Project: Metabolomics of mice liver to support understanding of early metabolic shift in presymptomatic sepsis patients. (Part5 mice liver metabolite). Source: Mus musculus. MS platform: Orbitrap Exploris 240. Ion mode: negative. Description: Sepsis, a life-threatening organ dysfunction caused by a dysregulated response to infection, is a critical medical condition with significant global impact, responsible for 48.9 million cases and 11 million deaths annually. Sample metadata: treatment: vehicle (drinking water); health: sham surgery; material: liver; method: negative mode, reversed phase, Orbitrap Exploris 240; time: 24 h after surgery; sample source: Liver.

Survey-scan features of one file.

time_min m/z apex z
13.00 102.934 7.5e4 -
13.00 429.267 6.1e4 -
13.00 542.180 4.1e4 -
13.00 546.195 3.4e4 -
13.00 204.897 3.3e4 -
13.01 474.193 1.3e5 1
13.01 477.141 1.1e5 1
13.01 536.166 9.0e4 -
13.01 526.137 5.6e4 -
13.01 519.778 4.6e4 -
13.01 325.907 3.9e4 -
13.01 342.854 3.9e4 -
13.01 528.134 3.8e4 -
13.01 458.129 3.8e4 -
13.02 487.170 8.6e4 -
13.02 756.025 6.0e4 -
13.02 503.155 4.2e4 -
13.02 532.151 3.9e4 -
13.02 611.717 3.5e4 -
13.02 100.953 3.4e4 -
13.02 299.825 3.3e4 -
13.04 445.239 3.8e4 -
13.05 624.755 4.5e4 -
13.05 199.887 3.6e4 -
13.05 171.947 3.5e4 -
13.07 582.881 4.4e4 -
13.07 365.884 4.3e4 -
13.07 162.933 3.7e4 -
13.08 102.933 7.2e4 -
13.09 464.803 3.7e4 -
13.09 667.705 3.5e4 -
13.09 348.839 3.4e4 -
13.10 159.887 4.6e4 -
13.10 100.905 3.3e4 -
13.11 134.875 3.5e4 -
13.12 462.879 7.0e4 -
13.12 318.891 3.7e4 -
13.12 414.851 3.2e4 -
13.14 200.859 2.0e5 -
13.14 748.723 3.5e4 -
